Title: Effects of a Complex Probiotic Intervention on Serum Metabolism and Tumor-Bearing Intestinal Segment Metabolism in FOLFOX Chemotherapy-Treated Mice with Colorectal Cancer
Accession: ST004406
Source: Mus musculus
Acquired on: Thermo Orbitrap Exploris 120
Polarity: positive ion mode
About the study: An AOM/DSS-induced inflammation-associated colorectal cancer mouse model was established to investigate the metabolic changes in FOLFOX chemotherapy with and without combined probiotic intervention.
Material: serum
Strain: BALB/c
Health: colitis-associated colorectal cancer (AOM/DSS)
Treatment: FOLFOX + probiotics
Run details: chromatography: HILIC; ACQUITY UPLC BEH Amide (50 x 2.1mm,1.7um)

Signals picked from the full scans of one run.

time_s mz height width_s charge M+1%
240 144.928 1.2e5 19 - -
240 197.140 1.1e5 19 - -
240 212.103 7.7e4 3 - -
240 285.094 7.2e4 3 - -
240 338.145 5.5e4 6 - -
240 310.236 4.6e4 17 - -
241 213.124 3.7e5 7 1 11
241 308.091 3.2e5 4 - -
241 252.098 1.5e5 10 - -
241 245.113 1.5e5 3 - -
241 301.141 1.1e5 18 - -
241 270.109 9.5e4 9 - -
241 330.074 9.0e4 3 - -
241 242.127 5.3e4 3 - -
241 271.092 4.9e4 10 - -
242 286.140 3.5e5 4 - -
242 281.049 1.5e5 19 - -
242 107.967 1.1e5 20 - -
242 266.173 1.0e5 19 - -
242 140.093 7.7e4 9 - -
242 316.188 5.9e4 18 - -
242 314.124 5.4e4 4 - -
243 246.156 2.6e5 5 - -
243 207.098 8.7e4 6 - -
243 289.072 6.5e4 18 - -
243 227.114 6.4e5 4 1 9
243 232.129 9.8e4 3 - -
243 252.157 6.0e4 19 - -
244 245.125 2.4e5 4 - -
244 360.129 1.4e5 5 - -
244 210.088 7.0e4 3 - -
244 253.203 6.3e4 8 - -
244 157.072 5.1e4 8 - -
245 156.077 2.4e6 16 - -
245 122.081 5.3e5 18 - -
245 133.097 2.0e5 20 - -
245 289.126 1.5e5 18 - -
245 275.135 1.5e5 4 - -
245 174.099 9.1e4 7 - -
245 255.145 8.3e4 3 - -
246 374.145 3.0e5 3 - -
246 110.071 1.9e5 17 - -
246 231.098 1.8e5 9 - -
246 227.064 5.3e4 4 - -
247 205.082 1.7e6 5 1 7
247 249.108 2.5e5 9 - -
247 114.055 1.7e5 45 - -
247 188.055 1.6e5 6 1 20
247 295.096 1.5e5 5 - -
247 133.134 5.1e4 5 - -
247 82.065 5.1e4 44 - -
247 142.050 4.6e4 6 - -
247 144.982 5.9e5 56 - -
247 276.196 4.8e5 6 1 19
247 137.983 4.0e5 2 - -
247 133.061 3.6e5 8 - -
247 134.045 2.0e5 6 - -
247 220.916 1.7e5 4 - -
247 120.957 1.5e5 3 - -
247 277.180 1.2e5 2 - -
247 240.906 9.8e4 5 - -
247 218.975 8.3e4 5 - -
247 88.039 7.0e4 8 - -
248 142.939 6.9e5 7 - -
248 310.176 3.8e5 5 1 15
248 146.981 2.6e5 71 - -
248 158.913 1.9e5 5 - -
248 191.066 7.7e4 5 - -
248 212.165 7.1e4 98 - -
248 340.865 7.0e4 5 - -
249 128.071 2.0e6 28 1 7
249 84.044 1.4e6 4 - -
249 333.141 7.3e5 3 - -
249 144.066 3.9e5 44 1 6
249 278.862 2.7e5 6 - -
249 288.253 2.4e5 6 1 21
249 293.098 1.8e5 5 - -
249 262.103 1.6e5 9 - -
249 244.191 1.0e5 104 - -
249 213.066 9.0e4 64 - -
249 414.786 7.0e4 5 - -
249 294.836 6.1e4 5 - -
249 312.155 5.3e4 5 - -
249 100.039 5.2e4 16 - -
249 89.035 4.9e4 20 - -
249 364.063 4.8e4 4 - -
249 169.098 4.5e4 40 - -
250 258.110 3.0e6 8 1 9
250 235.093 7.2e5 4 1 8
250 298.101 5.9e5 5 1 12
250 226.084 5.8e5 6 1 8
250 262.888 4.8e5 6 - -
250 309.129 3.6e5 4 1 17
250 382.837 2.8e5 6 - -
250 259.093 2.8e5 4 - -
250 398.812 2.2e5 6 - -
250 213.087 2.1e5 5 - -
250 242.079 1.6e5 7 - -
250 336.087 1.4e5 4 - -
250 202.071 1.4e5 6 - -
250 226.180 1.3e5 93 - -
250 418.051 1.3e5 3 - -
250 496.340 1.1e5 6 - -
250 518.761 8.9e4 5 - -
250 502.787 8.1e4 6 - -
250 524.371 7.6e4 7 - -
250 408.180 7.5e4 80 - -
250 407.229 7.1e4 45 - -
250 241.082 6.7e4 3 - -
250 168.066 6.4e4 5 - -
250 196.061 5.6e4 4 - -
250 256.094 5.0e4 6 - -
250 164.092 4.8e4 13 - -
250 228.098 4.8e4 16 - -
250 305.146 8.1e5 4 1 10
250 132.066 1.7e5 11 - -
250 148.074 1.5e5 10 - -
250 284.870 1.4e5 6 - -
250 166.054 8.3e4 9 - -
250 142.061 8.3e4 14 - -
250 155.046 8.0e4 39 - -
250 420.794 7.8e4 6 - -
250 404.819 7.7e4 5 - -
250 164.046 6.6e4 8 - -
250 218.092 6.0e4 13 - -
250 288.119 5.2e4 3 - -
250 703.575 5.1e4 5 - -
250 194.102 4.9e4 20 - -
250 89.055 4.6e4 7 - -
250 143.045 4.5e4 8 - -
251 176.103 1.3e6 7 - -
251 164.921 1.9e5 13 - -
251 365.174 1.4e5 9 - -
251 180.895 1.3e5 16 - -
251 166.086 1.1e5 114 - -
251 300.844 1.1e5 6 - -
251 314.075 9.5e4 6 - -
251 182.081 8.2e4 50 - -
251 150.058 6.3e4 17 - -
251 306.852 5.5e4 5 - -
251 322.826 5.1e4 8 - -
251 112.062 4.6e4 101 - -
252 147.083 9.8e4 6 - -
252 285.120 8.6e4 9 - -
252 126.066 5.6e4 39 - -
252 271.129 5.2e4 20 - -
252 138.078 5.1e4 44 - -
253 232.141 8.7e5 7 1 7
253 247.129 2.8e5 9 1 13
253 174.135 1.5e5 10 - -
253 174.099 1.4e5 13 - -
253 168.077 1.1e5 67 - -
253 111.067 6.8e4 22 - -
253 127.098 5.8e4 44 - -
253 97.040 4.7e4 49 - -
253 135.121 4.6e4 120 - -
254 203.139 3.1e5 11 1 9
254 351.159 2.8e5 10 1 15
254 233.113 2.5e5 4 - -
254 327.080 5.7e5 3 - -
254 305.098 4.2e5 2 - -
254 180.088 2.8e5 4 - -
254 173.021 1.3e5 11 - -
254 163.050 6.9e4 29 - -
254 211.192 6.4e4 38 - -
254 216.985 5.9e4 13 - -
255 212.043 2.2e5 4 - -
255 186.099 1.2e5 13 - -
255 126.103 5.1e4 52 - -
256 98.984 6.3e4 11 - -
256 290.145 4.5e4 8 - -
257 426.246 4.5e5 5 1 20
257 304.162 2.2e5 3 - -
257 266.160 2.1e5 5 - -
257 429.211 5.2e4 31 - -
258 196.072 4.6e4 43 - -
258 597.786 4.8e5 5 2 62
258 156.068 1.3e5 10 - -
258 608.777 6.2e4 3 - -
258 253.203 6.1e4 65 - -
258 322.071 4.5e4 4 - -
259 272.172 2.0e5 7 - -
259 143.082 8.9e4 95 - -
260 83.060 9.2e5 40 - -
260 204.134 1.0e5 13 - -
260 551.239 7.9e4 5 - -
261 469.107 4.5e4 5 - -
262 140.093 5.2e5 19 - -
262 289.126 2.5e5 17 - -
262 156.949 7.6e4 30 - -
262 128.954 7.5e4 30 - -
262 156.066 4.7e4 11 - -
263 369.225 2.2e5 5 1 20
263 198.135 1.8e5 5 - -
263 269.115 1.3e5 5 2 23
263 537.223 1.1e5 6 - -
264 266.160 2.3e5 5 - -
264 577.765 9.4e4 5 2 55
264 796.840 9.0e4 3 2 83
265 277.103 1.4e5 6 1 30
